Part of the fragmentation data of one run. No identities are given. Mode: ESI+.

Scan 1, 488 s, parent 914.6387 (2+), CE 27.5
#|mass/charge|I
1|131.9063|43
2|133.0855|105
3|134.0225|44
4|135.1164|46
5|146.9818|120
6|163.8500|52
7|177.1110|64
8|199.7489|51
9|302.4504|58
10|309.2795|1000
11|310.2838|93
12|423.2514|73
13|595.4732|367
14|613.1924|79
15|621.4882|140
16|692.5492|84
17|719.4658|223
18|745.4741|132
19|778.5414|225
20|914.6310|142
21|1024.5024|82
22|1086.2942|80
23|1329.9136|98

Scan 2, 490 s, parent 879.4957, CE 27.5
#|mass/charge|I
1|69.9871|32
2|84.9136|33
3|89.0139|36
4|89.0599|51
5|91.9477|58
6|91.9540|120
7|146.9824|37
8|186.9482|32
9|217.0659|39
10|286.9912|1000
11|305.0011|61
12|461.2058|80
13|767.4760|38
14|879.5060|186

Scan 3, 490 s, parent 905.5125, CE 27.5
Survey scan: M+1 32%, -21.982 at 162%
#|mass/charge|I
1|89.0600|53
2|91.9480|71
3|91.9541|98
4|146.9825|54
5|286.9912|1000
6|305.0024|65
7|407.4665|36
8|464.9525|35
9|722.5263|55
10|905.5118|220

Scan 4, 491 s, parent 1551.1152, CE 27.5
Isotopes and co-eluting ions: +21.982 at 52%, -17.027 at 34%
#|mass/charge|I
1|146.9823|326
2|184.0735|1000
3|326.8683|294
4|355.4162|268
5|677.8769|290
6|885.0406|424
7|1227.1342|358

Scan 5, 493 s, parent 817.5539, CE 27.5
#|mass/charge|I
1|86.0967|89
2|91.9507|57
3|146.9822|87
4|184.0741|1000
5|185.0777|129
6|634.4911|88

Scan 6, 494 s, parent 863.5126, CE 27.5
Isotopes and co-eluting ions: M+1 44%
#|mass/charge|I
1|86.0967|203
2|91.9472|237
3|91.9533|1000
4|146.9827|644
5|542.5922|162
6|595.4694|603
7|719.4634|196
8|761.2462|175
9|778.5449|176

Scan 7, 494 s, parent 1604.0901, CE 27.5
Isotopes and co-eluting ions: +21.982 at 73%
#|mass/charge|I
1|150.8248|85
2|163.7069|115
3|184.0741|1000
4|230.4189|107
5|274.9046|126
6|329.7127|127
7|410.0525|129
8|519.3660|140
9|542.8127|135
10|546.9594|144
11|741.2488|153
12|899.5115|184
13|922.1128|190
14|1460.1472|224

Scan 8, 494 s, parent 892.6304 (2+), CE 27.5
#|mass/charge|I
1|133.0861|99
2|139.4599|44
3|197.4091|74
4|309.2801|1000
5|310.2839|128
6|502.8735|61
7|563.8690|59
8|578.9228|80
9|593.2811|66
10|1103.1003|74
11|1313.7747|91

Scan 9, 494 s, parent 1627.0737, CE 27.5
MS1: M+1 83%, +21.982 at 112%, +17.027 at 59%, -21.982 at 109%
#|mass/charge|I
1|115.0773|254
2|120.9573|249
3|129.9247|262
4|132.2034|258
5|146.9827|1000
6|157.1526|299
7|176.5777|364
8|244.1250|345
9|267.9445|399
10|368.9640|409
11|579.1381|456
12|1151.3237|554

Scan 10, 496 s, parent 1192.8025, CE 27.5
#|mass/charge|I
1|91.9527|293
2|203.1071|51
3|259.1700|1000
4|265.0523|39
5|276.3058|42
6|1184.1029|65

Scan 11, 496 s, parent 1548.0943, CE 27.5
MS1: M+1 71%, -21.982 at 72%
#|mass/charge|I
1|122.9139|279
2|139.3388|265
3|145.1477|273
4|146.9827|676
5|152.8415|295
6|158.1688|298
7|159.8615|287
8|184.0740|673
9|214.7278|384
10|221.8670|353
11|291.5814|336
12|312.5457|392
13|313.5754|371
14|350.8343|391
15|465.2378|478
16|466.3127|427
17|583.4752|744
18|610.8230|481
19|621.4926|1000
20|672.1974|531

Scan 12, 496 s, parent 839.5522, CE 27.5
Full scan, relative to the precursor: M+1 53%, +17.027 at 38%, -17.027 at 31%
#|mass/charge|I
1|81.0703|367
2|86.0966|786
3|91.9527|1000
4|104.0078|300
5|128.9061|287
6|133.0857|288
7|146.9819|862
8|184.0737|348
9|202.2379|352
10|234.0210|329
11|320.3899|330
12|388.0677|312
13|656.5097|847
14|780.5082|383

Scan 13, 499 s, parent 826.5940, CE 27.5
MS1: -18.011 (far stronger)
#|mass/charge|I
1|74.9532|28
2|86.0967|60
3|91.9518|97
4|133.0872|25
5|146.9821|39
6|159.2045|27
7|184.0740|1000
8|309.2806|48
9|471.2249|25
10|554.5126|25

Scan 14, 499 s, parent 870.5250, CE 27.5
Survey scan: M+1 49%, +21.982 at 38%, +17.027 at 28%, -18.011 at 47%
#|mass/charge|I
1|79.0830|145
2|89.0599|370
3|91.9528|586
4|120.9672|339
5|222.0145|1000
6|279.8976|158
7|309.2784|710
8|492.3868|167
9|742.3619|166

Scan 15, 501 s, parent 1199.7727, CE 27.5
#|mass/charge|I
1|91.9485|188
2|91.9542|198
3|226.0232|122
4|310.9592|113
5|382.7186|132
6|1199.7800|1000

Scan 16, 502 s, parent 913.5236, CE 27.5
#|mass/charge|I
1|91.9505|1000
2|91.9557|278
3|127.1029|229
4|235.2482|263
5|269.0671|252
6|309.2792|285
7|309.7840|283
8|413.2042|272
9|645.4849|449

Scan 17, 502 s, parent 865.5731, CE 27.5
#|mass/charge|I
1|68.8801|168
2|91.9494|460
3|91.9546|370
4|156.1749|196
5|184.0740|1000
6|205.1671|201
7|289.1653|250
8|329.2351|229
9|396.1815|238

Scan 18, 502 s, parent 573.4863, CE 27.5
#|mass/charge|I
1|56.9458|237
2|71.0861|305
3|91.9511|1000
4|228.2213|304
5|231.2476|290
6|232.0882|296
7|309.0992|324
8|502.8124|315

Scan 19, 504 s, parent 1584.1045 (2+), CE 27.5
#|mass/charge|I
1|438.8286|29
2|513.2363|31
3|542.4926|423
4|543.4979|214
5|544.4989|39
6|595.4771|42
7|623.5090|92
8|624.5143|52
9|645.4869|1000
10|646.4911|573
11|647.4932|120
12|666.4866|462
13|667.3842|38
14|667.4882|269
15|668.4958|62
16|725.5562|257
17|726.5613|164
18|727.5590|30
19|769.4817|503
20|770.4846|407
21|771.4885|120
22|778.5366|28
23|828.5536|506
24|829.5563|311
25|830.5583|109
26|1052.8235|24
27|1940.4406|31
28|2540.3665|29

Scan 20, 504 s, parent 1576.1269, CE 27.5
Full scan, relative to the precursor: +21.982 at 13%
#|mass/charge|I
1|124.9998|28
2|184.0738|1000
3|198.0888|22

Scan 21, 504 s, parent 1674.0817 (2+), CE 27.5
#|mass/charge|I
1|385.8844|611
2|471.1282|635
3|478.9464|612
4|518.4434|771
5|645.4837|962
6|671.3951|633
7|767.8835|731
8|769.4901|1000
9|779.3088|786
10|828.5576|869
11|1519.1389|824
12|1990.9325|851
13|1991.5220|948
14|3251.0889|912

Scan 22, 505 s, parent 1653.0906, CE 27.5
#|mass/charge|I
1|144.1723|340
2|146.3904|369
3|184.0728|1000
4|233.6437|471
5|426.7095|584
6|436.9087|544
7|486.3264|586
8|550.3351|813
9|727.3080|741

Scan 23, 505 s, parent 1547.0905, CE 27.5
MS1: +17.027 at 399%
#|mass/charge|I
1|111.9435|38
2|155.6645|39
3|184.0739|1000
4|211.8263|54
5|323.8244|60
6|340.8037|58
7|620.4573|83
8|1006.6069|70
9|1295.8036|76

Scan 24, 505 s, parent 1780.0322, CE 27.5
#|mass/charge|I
1|153.4900|572
2|204.3339|670
3|277.9220|801
4|284.0472|746
5|404.7070|956
6|701.2498|1000

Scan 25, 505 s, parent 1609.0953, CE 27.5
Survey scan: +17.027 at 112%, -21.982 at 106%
#|mass/charge|I
1|131.2952|243
2|137.9051|222
3|146.9827|347
4|159.9179|256
5|184.0737|1000
6|207.4895|303
7|207.5125|310
8|240.5966|391
9|645.4901|647
10|1099.7793|502

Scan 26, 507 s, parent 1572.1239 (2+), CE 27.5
#|mass/charge|I
1|298.2451|31
2|412.5313|33
3|425.4831|37
4|542.4948|302
5|543.4965|50
6|550.3325|73
7|623.5078|64
8|645.3814|49
9|645.4873|1000
10|646.4908|228
11|666.4853|400
12|667.4852|68
13|725.5591|265
14|726.5613|49
15|766.5412|46
16|769.4809|474
17|770.4865|127
18|806.5714|289
19|807.5728|57
20|828.5546|467
21|829.5554|173
22|839.2235|48
23|1169.3510|48
24|2528.9739|41
25|3110.9004|49

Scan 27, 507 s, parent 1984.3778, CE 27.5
#|mass/charge|I
1|137.1566|36
2|137.9034|34
3|164.6663|47
4|184.0739|1000
5|198.0890|122
6|213.5562|55
7|478.3293|113
8|550.3342|131
9|774.5490|66
10|779.3481|70
11|828.1769|87
12|1032.9889|77
13|1402.8495|87
14|1682.1060|87

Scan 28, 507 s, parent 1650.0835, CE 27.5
#|mass/charge|I
1|116.8330|355
2|139.2499|341
3|157.5551|481
4|169.2832|353
5|171.8803|337
6|184.0739|770
7|193.9949|432
8|340.4836|589
9|396.7849|545
10|447.6471|553
11|645.4929|1000
12|646.4888|854
13|785.4596|851
14|867.5814|599
15|1160.5334|718
16|1405.8853|754

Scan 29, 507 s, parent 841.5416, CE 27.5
#|mass/charge|I
1|91.1090|262
2|91.9518|1000
3|148.1359|262
4|184.0734|406
5|474.0298|247
6|656.7525|257
7|824.1697|301

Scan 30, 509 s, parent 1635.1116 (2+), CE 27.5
#|mass/charge|I
1|513.2370|25
2|623.5053|109
3|624.5098|56
4|645.4874|1000
5|646.4905|548
6|769.4800|580
7|770.4829|353
8|828.5537|506
9|829.5568|344

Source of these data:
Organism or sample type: Mus musculus
Mass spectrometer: Thermo Q Exactive Orbitrap
Medium: control diet
Material: blood plasma
Treatment: dimethyl fumarate
This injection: diet: ctrl; sample source: Plasma
Dataset: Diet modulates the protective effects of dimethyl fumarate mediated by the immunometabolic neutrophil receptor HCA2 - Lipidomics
